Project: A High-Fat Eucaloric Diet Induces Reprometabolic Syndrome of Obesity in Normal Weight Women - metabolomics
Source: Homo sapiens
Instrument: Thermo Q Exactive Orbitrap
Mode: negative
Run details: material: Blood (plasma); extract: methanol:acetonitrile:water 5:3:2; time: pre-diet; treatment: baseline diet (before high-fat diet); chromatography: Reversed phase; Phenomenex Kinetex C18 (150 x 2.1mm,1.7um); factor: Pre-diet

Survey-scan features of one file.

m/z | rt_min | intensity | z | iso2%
123.042 | 0.50 | 8.9e6 | - | -
165.009 | 0.50 | 2.5e6 | 2 | -
329.532 | 0.50 | 2.3e6 | - | -
123.543 | 0.50 | 6.6e5 | - | -
171.000 | 0.50 | 4.6e5 | - | -
164.010 | 0.50 | 4.4e8 | 2 | -
284.033 | 0.50 | 2.4e6 | 1 | -
143.081 | 0.50 | 1.9e6 | 1 | -
333.023 | 0.50 | 1.2e6 | 1 | -
168.005 | 0.50 | 9.9e5 | - | -
183.516 | 0.50 | 5.7e5 | - | -
289.996 | 0.50 | 5.4e5 | - | -
329.031 | 0.51 | 6.3e7 | 1 | 2
145.037 | 0.51 | 3.7e7 | 1 | -
156.022 | 0.51 | 2.4e7 | 2 | -
166.007 | 0.51 | 9.9e6 | 2 | -
261.073 | 0.51 | 5.1e6 | 1 | -
173.499 | 0.51 | 4.2e6 | - | -
145.539 | 0.51 | 4.1e6 | - | -
157.021 | 0.51 | 3.4e6 | - | -
164.509 | 0.51 | 3.0e6 | - | -
659.069 | 0.51 | 2.8e6 | 1 | 11
621.121 | 0.51 | 2.3e6 | 1 | -
96.968 | 0.51 | 2.2e6 | - | -
353.011 | 0.51 | 1.7e6 | - | -
114.055 | 0.51 | 1.6e6 | 1 | -
158.105 | 0.51 | 1.5e6 | 1 | -
187.072 | 0.51 | 1.2e6 | - | -
123.543 | 0.51 | 1.2e6 | - | -
112.936 | 0.51 | 1.2e6 | - | -
176.001 | 0.51 | 8.7e5 | 2 | -
272.065 | 0.51 | 8.6e5 | - | -
86.023 | 0.51 | 7.8e5 | - | -
116.034 | 0.51 | 6.9e5 | - | -
202.095 | 0.51 | 6.4e5 | - | -
158.045 | 0.51 | 5.3e5 | - | -
101.047 | 0.51 | 4.9e5 | - | -
100.039 | 0.51 | 4.6e5 | - | -
72.771 | 0.51 | 4.4e5 | - | -
291.084 | 0.51 | 1.8e8 | 1 | 2
191.019 | 0.51 | 1.7e7 | 1 | 1
96.959 | 0.51 | 1.7e7 | - | -
313.053 | 0.51 | 1.1e7 | 1 | 14
389.051 | 0.51 | 5.0e6 | 1 | 4
233.078 | 0.51 | 3.6e6 | 1 | -
132.029 | 0.51 | 2.6e6 | 1 | -
289.068 | 0.51 | 2.2e6 | - | -
319.008 | 0.51 | 2.2e6 | 1 | 46
215.067 | 0.51 | 2.1e6 | 1 | -
201.087 | 0.51 | 1.8e6 | 1 | -
426.997 | 0.51 | 1.2e6 | 1 | -
636.086 | 0.51 | 1.2e6 | 1 | -
105.018 | 0.51 | 1.1e6 | - | -
98.954 | 0.51 | 8.3e5 | - | -
672.063 | 0.51 | 7.8e5 | - | -
643.090 | 0.51 | 7.2e5 | 1 | -
111.007 | 0.51 | 6.0e5 | - | -
157.097 | 0.51 | 5.3e5 | - | -
88.039 | 0.51 | 5.1e5 | - | -
129.018 | 0.51 | 4.5e5 | - | -
245.078 | 0.51 | 4.3e5 | - | -
247.093 | 0.52 | 7.0e5 | - | -
117.018 | 0.52 | 4.7e5 | - | -
185.056 | 0.53 | 4.9e5 | - | -
674.033 | 0.53 | 4.6e5 | 1 | -
96.968 | 0.53 | 1.7e7 | - | -
427.008 | 0.53 | 1.6e6 | 1 | -
146.866 | 0.53 | 1.2e6 | - | -
144.869 | 0.53 | 1.1e6 | - | -
365.004 | 0.53 | 7.0e5 | - | -
170.832 | 0.53 | 4.2e5 | - | -
343.995 | 0.54 | 1.1e8 | 1 | 2
342.000 | 0.54 | 7.0e6 | 1 | -
78.958 | 0.54 | 1.4e6 | - | -
130.956 | 0.54 | 1.0e6 | - | -
80.973 | 0.54 | 9.8e5 | - | -
359.990 | 0.54 | 9.5e5 | 1 | -
203.067 | 0.54 | 9.2e5 | - | -
199.969 | 0.54 | 5.0e5 | 1 | -
82.970 | 0.54 | 4.7e5 | - | -
132.945 | 0.54 | 4.4e6 | - | -
140.975 | 0.54 | 1.6e6 | - | -
134.942 | 0.54 | 1.4e6 | - | -
87.971 | 0.54 | 1.0e6 | - | -
379.972 | 0.55 | 7.8e6 | - | -
381.969 | 0.55 | 2.5e6 | 1 | -
146.045 | 0.55 | 2.1e6 | 1 | -
70.945 | 0.55 | 1.6e6 | - | -
477.950 | 0.55 | 5.7e5 | - | -
274.105 | 0.55 | 4.1e5 | - | -
303.980 | 0.56 | 4.1e5 | - | -
96.968 | 0.57 | 9.3e6 | - | -
128.034 | 0.57 | 2.7e6 | 1 | -
195.976 | 0.57 | 1.9e6 | - | -
140.975 | 0.57 | 1.9e6 | - | -
142.972 | 0.57 | 1.8e6 | - | -
193.978 | 0.57 | 1.4e6 | - | -
87.971 | 0.57 | 1.2e6 | - | -
197.807 | 0.57 | 1.2e6 | - | -
72.942 | 0.57 | 1.2e6 | - | -
195.810 | 0.57 | 9.9e5 | - | -
380.975 | 0.57 | 9.7e5 | - | -
160.841 | 0.57 | 9.6e5 | - | -
197.973 | 0.57 | 9.3e5 | - | -
162.838 | 0.57 | 9.1e5 | - | -
89.968 | 0.57 | 7.6e5 | - | -
199.804 | 0.57 | 6.4e5 | - | -
144.969 | 0.57 | 5.8e5 | - | -
301.983 | 0.57 | 5.3e5 | - | -
248.979 | 0.57 | 5.1e5 | - | -
377.976 | 0.57 | 4.9e5 | 1 | -
78.917 | 0.57 | 4.6e5 | - | -
80.915 | 0.57 | 4.3e5 | - | -
153.868 | 0.57 | 3.0e6 | - | -
155.865 | 0.57 | 1.8e6 | - | -
289.996 | 0.57 | 6.6e5 | - | -
172.842 | 0.57 | 6.5e5 | - | -
162.842 | 0.57 | 6.5e5 | - | -
164.839 | 0.57 | 5.8e5 | - | -
288.998 | 0.57 | 4.6e5 | - | -
89.023 | 0.58 | 2.7e7 | - | -
87.007 | 0.58 | 3.5e6 | 1 | -
183.015 | 0.58 | 2.3e6 | 1 | -
92.927 | 0.58 | 1.5e6 | - | -
94.924 | 0.58 | 9.4e5 | - | -
174.839 | 0.58 | 6.0e5 | - | -
437.931 | 0.58 | 5.0e5 | 1 | 69
154.927 | 0.58 | 4.7e5 | - | -
130.888 | 0.58 | 4.6e5 | - | -
128.891 | 0.58 | 4.4e5 | - | -
167.020 | 0.58 | 3.2e7 | 1 | 1
135.029 | 0.58 | 1.3e6 | 1 | -
202.997 | 0.58 | 5.8e5 | - | -
401.954 | 0.58 | 4.8e5 | 1 | 29
168.018 | 0.58 | 4.6e5 | - | -
163.839 | 0.58 | 4.1e5 | - | -
134.893 | 0.59 | 1.0e7 | - | -
83.024 | 0.59 | 3.9e6 | 1 | -
243.968 | 0.59 | 1.4e6 | - | -
171.946 | 0.59 | 1.1e6 | - | -
75.007 | 0.59 | 9.5e5 | - | -
113.034 | 0.59 | 8.5e5 | - | -
72.992 | 0.59 | 8.0e5 | - | -
335.050 | 0.59 | 7.8e5 | - | -
141.016 | 0.59 | 7.1e5 | - | -
86.023 | 0.59 | 6.3e5 | - | -
99.019 | 0.59 | 4.5e5 | - | -
89.023 | 0.59 | 6.3e7 | 1 | 1
197.031 | 0.59 | 6.1e6 | 1 | -
103.039 | 0.59 | 4.7e6 | 1 | 1
136.890 | 0.59 | 3.4e6 | - | -
90.026 | 0.59 | 2.1e6 | - | -
175.072 | 0.59 | 1.6e6 | 1 | -
135.894 | 0.59 | 1.2e6 | - | -
98.023 | 0.59 | 1.2e6 | 1 | 9
68.013 | 0.59 | 8.2e5 | 1 | -
109.039 | 0.59 | 7.1e5 | 1 | -
132.899 | 0.59 | 5.5e5 | - | -
106.040 | 0.59 | 5.5e5 | 1 | -
157.061 | 0.59 | 4.4e5 | - | -
135.970 | 0.59 | 4.2e5 | - | -
115.039 | 0.60 | 6.0e6 | - | -
117.054 | 0.60 | 2.6e6 | - | -
255.087 | 0.60 | 1.3e6 | 1 | -
94.979 | 0.61 | 2.7e6 | - | -
239.017 | 0.61 | 7.8e5 | 1 | 9
131.045 | 0.63 | 1.6e6 | 1 | -
88.039 | 0.63 | 1.3e6 | 1 | -
124.006 | 0.63 | 6.9e6 | 1 | 5
101.023 | 0.63 | 1.9e6 | 1 | -
145.061 | 0.64 | 4.8e7 | 1 | 1
88.039 | 0.64 | 5.1e6 | 1 | -
118.050 | 0.64 | 5.1e6 | 1 | -
74.023 | 0.64 | 2.9e6 | 1 | -
104.034 | 0.64 | 2.5e6 | 1 | -
127.050 | 0.64 | 1.7e6 | 1 | 8
149.044 | 0.64 | 1.1e6 | 1 | -
128.034 | 0.64 | 7.6e5 | 1 | -
313.113 | 0.64 | 5.4e5 | 1 | -
304.071 | 0.64 | 4.9e5 | 1 | -
432.059 | 0.64 | 4.7e5 | 1 | -
179.055 | 0.64 | 5.1e7 | 1 | 1
129.054 | 0.64 | 2.1e7 | 1 | 1
215.032 | 0.64 | 1.6e7 | 1 | 33
325.126 | 0.64 | 1.2e7 | 1 | 2
225.061 | 0.64 | 9.3e6 | 1 | 5
119.034 | 0.64 | 7.7e6 | 1 | -
161.045 | 0.64 | 7.1e6 | 1 | 1
113.023 | 0.64 | 7.0e6 | 1 | -
239.077 | 0.64 | 6.2e6 | 1 | 2
359.120 | 0.64 | 6.0e6 | 1 | 3
71.012 | 0.64 | 5.1e6 | 1 | -
143.034 | 0.64 | 4.2e6 | 1 | 1
174.088 | 0.64 | 3.3e6 | 1 | -
298.114 | 0.64 | 2.4e6 | 1 | -
285.990 | 0.64 | 2.3e6 | - | -
268.104 | 0.64 | 1.9e6 | 1 | -
131.034 | 0.64 | 1.8e6 | 1 | -
87.007 | 0.64 | 1.8e6 | - | -
177.040 | 0.64 | 1.6e6 | 1 | 18
